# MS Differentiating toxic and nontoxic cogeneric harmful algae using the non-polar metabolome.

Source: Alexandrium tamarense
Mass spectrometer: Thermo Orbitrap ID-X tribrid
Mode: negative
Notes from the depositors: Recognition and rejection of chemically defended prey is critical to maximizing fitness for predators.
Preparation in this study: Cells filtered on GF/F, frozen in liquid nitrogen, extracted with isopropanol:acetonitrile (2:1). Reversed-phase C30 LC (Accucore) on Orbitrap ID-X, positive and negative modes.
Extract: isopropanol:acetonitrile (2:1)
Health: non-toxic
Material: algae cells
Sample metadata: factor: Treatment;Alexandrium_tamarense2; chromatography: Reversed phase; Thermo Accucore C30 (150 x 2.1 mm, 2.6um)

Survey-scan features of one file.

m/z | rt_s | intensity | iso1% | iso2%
482.349 | 151 | 1.5e5 | - | -
679.442 | 151 | 1.4e5 | - | -
455.375 | 151 | 1.3e5 | - | -
523.474 | 151 | 1.2e5 | - | -
518.327 | 152 | 4.4e5 | 28 | 42
632.302 | 152 | 4.0e5 | - | -
527.339 | 152 | 3.8e5 | 34 | -
667.422 | 152 | 2.8e5 | 42 | -
865.543 | 152 | 2.7e5 | 58 | -
517.310 | 152 | 2.7e5 | 28 | -
881.636 | 152 | 2.5e5 | 53 | -
995.193 | 152 | 2.4e5 | - | -
586.312 | 152 | 2.4e5 | - | -
892.580 | 152 | 2.3e5 | 53 | -
778.457 | 152 | 2.1e5 | - | -
521.328 | 152 | 1.8e5 | - | -
1109.171 | 152 | 1.7e5 | - | -
773.481 | 152 | 1.7e5 | - | -
1665.957 | 152 | 1.7e5 | - | -
795.436 | 152 | 1.7e5 | - | -
337.029 | 152 | 1.5e5 | - | -
772.501 | 152 | 1.5e5 | - | -
508.298 | 152 | 1.2e5 | - | -
432.333 | 152 | 1.2e5 | - | -
259.002 | 152 | 1.0e5 | - | -
634.300 | 152 | 1.0e5 | - | -
555.329 | 152 | 1.0e5 | - | -
487.020 | 152 | 1.0e5 | - | -
772.454 | 152 | 4.7e5 | 52 | -
735.451 | 152 | 4.6e5 | 57 | -
951.553 | 152 | 4.6e5 | 55 | 91
681.458 | 152 | 4.2e5 | - | -
1029.569 | 152 | 3.7e5 | 57 | -
961.582 | 152 | 3.2e5 | 73 | 38
299.099 | 152 | 2.7e5 | - | -
488.266 | 152 | 2.5e5 | - | -
1137.586 | 152 | 2.1e5 | 79 | -
895.554 | 152 | 2.1e5 | - | -
641.315 | 152 | 1.9e5 | - | -
617.390 | 152 | 1.3e5 | - | -
391.001 | 152 | 1.1e5 | - | -
683.474 | 153 | 3.6e5 | 41 | -
855.595 | 153 | 2.7e5 | 51 | -
525.381 | 153 | 2.1e5 | - | -
684.505 | 153 | 2.0e5 | - | -
656.446 | 153 | 1.8e5 | - | -
599.370 | 153 | 1.8e5 | - | -
276.992 | 153 | 1.4e5 | - | -
455.014 | 153 | 1.3e5 | - | -
577.395 | 153 | 1.2e5 | - | -
683.369 | 153 | 1.0e5 | - | -
383.014 | 153 | 1.0e5 | - | -
811.489 | 153 | 3.2e5 | - | -
684.451 | 153 | 2.8e5 | 44 | -
655.443 | 153 | 2.5e5 | - | -
671.391 | 153 | 2.1e5 | - | -
433.273 | 153 | 1.8e5 | - | -
491.411 | 153 | 1.6e5 | - | -
707.473 | 153 | 1.4e5 | - | -
532.369 | 153 | 1.2e5 | - | -
879.604 | 153 | 1.1e5 | - | -
949.517 | 154 | 3.6e5 | 54 | -
609.400 | 154 | 2.9e5 | 36 | -
961.518 | 154 | 2.6e5 | 51 | -
373.010 | 154 | 1.4e5 | - | -
308.998 | 154 | 1.4e5 | - | -
327.254 | 154 | 1.3e5 | - | -
797.451 | 154 | 1.2e5 | - | -
776.480 | 154 | 1.2e5 | - | -
583.038 | 154 | 1.0e5 | - | -
709.432 | 155 | 3.9e5 | 63 | -
742.466 | 155 | 2.8e5 | - | -
479.411 | 155 | 2.8e5 | 28 | -
497.422 | 155 | 2.7e5 | - | -
613.385 | 155 | 2.2e5 | 38 | -
830.564 | 155 | 2.1e5 | - | -
629.381 | 155 | 1.9e5 | - | -
521.459 | 155 | 1.6e5 | - | -
682.462 | 155 | 1.6e5 | - | -
717.494 | 155 | 1.1e5 | - | -
529.366 | 155 | 3.1e5 | - | -
882.559 | 155 | 2.9e5 | 40 | -
564.367 | 155 | 2.4e5 | - | -
1087.495 | 155 | 2.2e5 | 60 | -
1902.035 | 155 | 2.0e5 | 137 | 93
767.451 | 155 | 1.9e5 | - | -
484.365 | 155 | 1.8e5 | - | -
639.447 | 155 | 1.6e5 | - | -
927.512 | 155 | 1.6e5 | 81 | -
718.467 | 155 | 1.5e5 | - | -
1033.574 | 155 | 1.4e5 | 77 | -
681.412 | 155 | 1.2e5 | - | -
675.424 | 155 | 1.2e5 | - | -
615.365 | 155 | 1.2e5 | - | -
458.349 | 155 | 1.2e5 | - | -
438.367 | 155 | 1.2e5 | - | -
774.443 | 155 | 1.0e5 | - | -
868.507 | 155 | 1.0e5 | - | -
667.515 | 155 | 9.9e4 | - | -
869.575 | 156 | 5.6e5 | 53 | -
963.489 | 156 | 4.4e5 | 72 | 32
669.437 | 156 | 2.0e5 | 53 | -
882.513 | 156 | 1.7e5 | - | -
291.008 | 156 | 1.2e5 | - | -
641.380 | 156 | 1.1e5 | - | -
421.369 | 156 | 9.9e4 | - | -
590.427 | 156 | 2.5e5 | - | -
792.473 | 156 | 2.2e5 | - | -
1162.919 | 156 | 2.1e5 | - | -
341.004 | 156 | 1.4e5 | - | -
423.007 | 156 | 1.3e5 | - | -
1265.983 | 156 | 1.3e5 | - | -
799.456 | 156 | 1.1e5 | - | -
341.306 | 157 | 4.3e5 | - | -
894.541 | 157 | 2.5e5 | - | -
693.437 | 157 | 1.4e5 | - | -
192.989 | 157 | 1.4e5 | - | -
549.454 | 157 | 1.3e5 | - | -
381.337 | 157 | 1.2e5 | - | -
498.425 | 157 | 1.1e5 | - | -
483.443 | 157 | 9.9e4 | - | -
273.017 | 157 | 9.6e4 | - | -
459.363 | 157 | 5.4e5 | - | -
1009.208 | 157 | 4.7e5 | - | -
475.328 | 157 | 4.0e5 | - | -
397.332 | 157 | 3.7e5 | - | -
499.322 | 157 | 3.2e5 | - | -
535.438 | 157 | 2.5e5 | - | -
595.494 | 157 | 2.3e5 | 56 | -
425.400 | 157 | 2.1e5 | - | -
479.375 | 157 | 2.0e5 | - | -
477.344 | 157 | 2.0e5 | - | -
685.407 | 157 | 1.9e5 | - | -
685.489 | 157 | 1.8e5 | - | -
507.443 | 157 | 1.7e5 | - | -
768.482 | 157 | 1.7e5 | - | -
896.538 | 157 | 1.7e5 | - | -
651.520 | 157 | 1.7e5 | - | -
342.309 | 157 | 1.7e5 | - | -
705.458 | 157 | 1.6e5 | 58 | -
771.426 | 157 | 1.5e5 | - | -
569.478 | 157 | 1.4e5 | - | -
721.562 | 157 | 1.2e5 | - | -
200.859 | 157 | 1.2e5 | - | -
843.489 | 157 | 1.2e5 | - | -
323.013 | 157 | 1.1e5 | - | -
855.559 | 157 | 1.1e5 | - | -
623.525 | 157 | 1.0e5 | - | -
768.454 | 157 | 1.0e5 | - | -
159.975 | 158 | 6.6e5 | - | -
767.510 | 158 | 6.0e5 | 45 | -
687.448 | 158 | 5.8e5 | 35 | -
493.427 | 158 | 5.7e5 | 42 | -
537.454 | 158 | 4.5e5 | 44 | -
909.481 | 158 | 3.8e5 | 32 | -
1112.923 | 158 | 3.7e5 | 22 | -
772.477 | 158 | 3.7e5 | - | -
698.521 | 158 | 3.5e5 | 46 | -
881.509 | 158 | 3.3e5 | - | -
658.472 | 158 | 3.2e5 | - | -
896.558 | 158 | 3.1e5 | - | -
437.364 | 158 | 2.8e5 | - | -
678.495 | 158 | 2.7e5 | 47 | -
883.590 | 158 | 2.7e5 | 65 | -
509.386 | 158 | 2.6e5 | - | -
156.981 | 158 | 2.6e5 | - | -
594.395 | 158 | 2.6e5 | - | -
717.435 | 158 | 2.5e5 | - | -
231.932 | 158 | 2.4e5 | - | -
293.176 | 158 | 2.2e5 | - | -
593.478 | 158 | 2.0e5 | - | -
911.586 | 158 | 1.9e5 | - | -
723.484 | 158 | 1.9e5 | - | -
439.391 | 158 | 1.8e5 | - | -
773.440 | 158 | 1.8e5 | - | -
761.487 | 158 | 1.8e5 | - | -
637.505 | 158 | 1.8e5 | - | -
807.451 | 158 | 1.7e5 | - | -
607.494 | 158 | 1.7e5 | - | -
537.417 | 158 | 1.6e5 | - | -
897.504 | 158 | 1.5e5 | - | -
625.504 | 158 | 1.4e5 | - | -
828.548 | 158 | 1.3e5 | - | -
437.023 | 158 | 1.3e5 | - | -
384.161 | 158 | 1.2e5 | - | -
751.477 | 158 | 1.2e5 | - | -
755.428 | 158 | 1.2e5 | - | -
463.380 | 158 | 1.2e5 | - | -
707.420 | 158 | 1.2e5 | - | -
624.492 | 158 | 1.1e5 | - | -
467.315 | 158 | 1.1e5 | - | -
621.510 | 158 | 1.0e5 | - | -
637.447 | 158 | 1.0e5 | - | -
914.585 | 158 | 9.8e4 | - | -
653.536 | 158 | 9.7e4 | - | -
570.481 | 158 | 9.6e4 | - | -
356.158 | 158 | 6.4e5 | 30 | -
1014.535 | 158 | 5.1e5 | 71 | -
711.448 | 158 | 4.0e5 | 62 | -
525.454 | 158 | 3.7e5 | 42 | -
353.163 | 158 | 3.2e5 | - | -
668.482 | 158 | 1.7e5 | - | -
933.546 | 158 | 1.5e5 | - | -
619.345 | 158 | 1.4e5 | - | -
918.555 | 158 | 1.3e5 | - | -
677.440 | 158 | 1.2e5 | - | -
447.333 | 158 | 1.1e5 | - | -
255.233 | 159 | 4.7e5 | - | -
654.495 | 159 | 1.9e5 | - | -
635.453 | 159 | 1.2e5 | - | -
775.456 | 159 | 1.1e5 | - | -
679.443 | 159 | 1.0e5 | - | -
496.365 | 159 | 9.6e4 | - | -
929.528 | 160 | 5.5e5 | 71 | 33
597.391 | 160 | 4.4e5 | - | -
992.522 | 160 | 3.2e5 | 77 | -
680.474 | 160 | 3.1e5 | - | -
173.436 | 160 | 2.9e5 | - | -
656.456 | 160 | 1.9e5 | 56 | -
673.407 | 160 | 1.4e5 | - | -
966.918 | 160 | 1.4e5 | - | -
824.462 | 160 | 1.0e5 | - | -
1689.972 | 160 | 5.5e5 | 115 | 49
755.474 | 160 | 4.5e5 | 74 | -
927.634 | 160 | 4.3e5 | 71 | -
667.479 | 160 | 3.7e5 | - | -
173.435 | 160 | 3.2e5 | - | -
998.540 | 160 | 2.7e5 | 64 | -
1185.768 | 160 | 2.6e5 | 59 | -
688.483 | 160 | 2.2e5 | - | -
738.517 | 160 | 1.9e5 | - | -
917.605 | 160 | 1.5e5 | - | -
897.606 | 160 | 1.3e5 | - | -
934.550 | 160 | 1.2e5 | - | -
761.466 | 161 | 2.5e5 | - | -
929.514 | 161 | 1.9e5 | - | -
919.548 | 161 | 1.4e5 | - | -
869.452 | 161 | 1.3e5 | - | -
583.494 | 161 | 1.0e5 | - | -
726.479 | 161 | 1.0e5 | - | -
465.305 | 161 | 6.5e5 | 28 | -
891.657 | 161 | 3.4e5 | 58 | -
883.467 | 161 | 2.5e5 | 46 | -
783.436 | 161 | 2.4e5 | - | -
598.394 | 161 | 2.0e5 | - | -
688.453 | 161 | 1.8e5 | - | -
696.469 | 161 | 1.5e5 | - | -
662.464 | 161 | 1.5e5 | - | -
1974.057 | 161 | 1.0e5 | - | -
736.452 | 162 | 4.1e5 | - | -
479.339 | 162 | 4.0e5 | 43 | -
281.249 | 162 | 3.3e5 | - | -
605.453 | 162 | 1.7e5 | - | -
1017.472 | 162 | 1.6e5 | 62 | -
953.650 | 162 | 1.4e5 | - | -
859.546 | 162 | 1.3e5 | - | -
259.002 | 162 | 1.1e5 | - | -
889.539 | 162 | 1.0e5 | - | -
643.396 | 162 | 9.8e4 | - | -
838.605 | 162 | 2.7e5 | 43 | -
720.456 | 162 | 2.4e5 | - | -
782.488 | 162 | 2.3e5 | - | -
672.488 | 162 | 1.9e5 | 36 | 34
936.606 | 162 | 1.7e5 | - | -
653.483 | 162 | 1.4e5 | - | -
503.390 | 162 | 1.2e5 | - | -
581.369 | 162 | 1.1e5 | - | -
687.462 | 162 | 1.1e5 | - | -
627.401 | 162 | 1.1e5 | - | -
1022.658 | 163 | 6.3e5 | 67 | 25
669.458 | 163 | 1.8e5 | - | -
753.412 | 163 | 1.5e5 | - | -
613.435 | 163 | 1.3e5 | - | -
709.490 | 163 | 1.2e5 | - | -
511.311 | 163 | 1.2e5 | - | -
685.500 | 163 | 1.0e5 | - | -
853.478 | 163 | 4.0e5 | 41 | -
774.516 | 163 | 3.7e5 | 57 | -
411.348 | 163 | 3.3e5 | - | -
437.400 | 163 | 3.0e5 | - | -
1303.670 | 163 | 2.7e5 | 66 | -
382.174 | 163 | 2.5e5 | - | -
431.299 | 163 | 2.3e5 | - | -
609.510 | 163 | 2.3e5 | - | -
458.228 | 163 | 2.1e5 | - | -
439.416 | 163 | 2.1e5 | - | -
775.456 | 163 | 1.8e5 | - | -
917.440 | 163 | 1.7e5 | - | -
642.450 | 163 | 1.6e5 | - | -
160.974 | 163 | 1.6e5 | - | -
712.501 | 163 | 1.5e5 | - | -
695.453 | 163 | 1.5e5 | - | -
419.281 | 163 | 1.5e5 | - | -
700.501 | 163 | 1.4e5 | - | -
623.489 | 163 | 1.3e5 | - | -
736.404 | 163 | 1.1e5 | - | -
495.406 | 163 | 1.0e5 | - | -
467.411 | 164 | 6.1e5 | 34 | -
637.468 | 164 | 5.7e5 | 49 | -
719.452 | 164 | 5.0e5 | - | -
837.548 | 164 | 4.3e5 | 45 | -
780.522 | 164 | 4.1e5 | 74 | -
580.385 | 164 | 4.1e5 | 30 | -
742.467 | 164 | 4.0e5 | - | -
809.449 | 164 | 2.9e5 | 59 | -
652.479 | 164 | 2.9e5 | - | -
687.505 | 164 | 2.8e5 | 31 | -
576.430 | 164 | 2.7e5 | - | -
649.408 | 164 | 2.6e5 | - | -
527.396 | 164 | 2.5e5 | - | -
879.559 | 164 | 2.5e5 | 73 | -
903.536 | 164 | 2.4e5 | - | -
867.559 | 164 | 2.4e5 | 43 | -
865.544 | 164 | 2.3e5 | 65 | -
887.541 | 164 | 2.3e5 | 62 | -
821.554 | 164 | 2.0e5 | - | -
1165.617 | 164 | 2.0e5 | 71 | -
909.570 | 164 | 1.8e5 | - | -
631.458 | 164 | 1.8e5 | - | -
839.520 | 164 | 1.8e5 | - | -
774.574 | 164 | 1.7e5 | - | -
697.526 | 164 | 1.7e5 | - | -
635.525 | 164 | 1.6e5 | - | -
769.466 | 164 | 1.6e5 | - | -
686.503 | 164 | 1.6e5 | - | -
939.617 | 164 | 1.5e5 | - | -
709.422 | 164 | 1.5e5 | - | -
369.337 | 164 | 1.5e5 | - | -
702.472 | 164 | 1.4e5 | - | -
675.424 | 164 | 1.4e5 | - | -
623.525 | 164 | 1.4e5 | - | -
509.459 | 164 | 1.4e5 | - | -
674.483 | 164 | 1.4e5 | - | -
843.489 | 164 | 1.4e5 | - | -
695.391 | 164 | 1.3e5 | - | -
1297.835 | 164 | 1.3e5 | - | -
905.531 | 164 | 1.2e5 | - | -
725.440 | 164 | 1.2e5 | - | -
721.562 | 164 | 1.1e5 | - | -
790.498 | 164 | 1.1e5 | - | -
925.601 | 164 | 1.1e5 | - | -
456.302 | 164 | 1.0e5 | - | -
738.457 | 164 | 6.2e5 | 49 | 63
917.552 | 164 | 5.3e5 | 40 | -
855.595 | 164 | 4.2e5 | 65 | -
870.454 | 164 | 4.1e5 | - | -
341.269 | 164 | 4.0e5 | - | -
1045.536 | 164 | 3.7e5 | 47 | -
757.466 | 164 | 3.1e5 | - | -
989.548 | 164 | 3.0e5 | 52 | -
684.488 | 164 | 2.8e5 | - | -
685.490 | 164 | 2.7e5 | 55 | -
785.452 | 164 | 2.6e5 | - | -
682.472 | 164 | 2.4e5 | - | -
927.617 | 164 | 2.4e5 | 45 | -
836.508 | 164 | 2.2e5 | 69 | 107
622.505 | 164 | 2.1e5 | - | -
1023.224 | 164 | 2.0e5 | - | -
663.484 | 164 | 2.0e5 | - | -
577.483 | 164 | 1.9e5 | 42 | -
665.463 | 164 | 1.8e5 | - | -
635.416 | 164 | 1.7e5 | - | -
967.517 | 164 | 1.6e5 | - | -
941.597 | 164 | 1.6e5 | - | -
383.317 | 164 | 1.4e5 | - | -
671.452 | 164 | 1.4e5 | 57 | -
520.366 | 164 | 1.4e5 | - | -
547.377 | 164 | 1.3e5 | - | -
455.232 | 164 | 1.3e5 | - | -
587.431 | 165 | 4.8e5 | 29 | -
637.386 | 165 | 3.6e5 | 36 | -
699.423 | 165 | 2.7e5 | - | -
443.368 | 165 | 2.7e5 | - | -
759.482 | 165 | 2.1e5 | 62 | 89
507.443 | 165 | 2.0e5 | - | -
826.532 | 165 | 1.4e5 | - | -
469.402 | 165 | 1.3e5 | - | -
784.509 | 165 | 1.2e5 | - | -
653.463 | 165 | 1.2e5 | - | -
665.536 | 165 | 1.1e5 | - | -
497.458 | 165 | 1.1e5 | - | -
727.436 | 165 | 1.0e5 | - | -
156.066 | 165 | 1.0e5 | - | -
667.552 | 165 | 9.7e4 | - | -
861.593 | 166 | 4.1e5 | 39 | -
1131.754 | 166 | 4.1e5 | 89 | -
1744.014 | 166 | 3.4e5 | 103 | 75
873.504 | 166 | 3.1e5 | 62 | -
851.564 | 166 | 2.5e5 | 52 | -
543.161 | 166 | 1.5e5 | - | -
815.598 | 166 | 3.2e5 | - | -
700.456 | 166 | 2.2e5 | - | -
818.082 | 166 | 1.4e5 | - | -
804.926 | 166 | 1.4e5 | - | -
1646.920 | 166 | 1.2e5 | - | -
859.468 | 166 | 1.2e5 | - | -
786.455 | 166 | 1.0e5 | - | -
765.458 | 167 | 4.1e5 | 43 | -
857.506 | 167 | 3.0e5 | 41 | -
697.407 | 167 | 2.4e5 | 54 | -
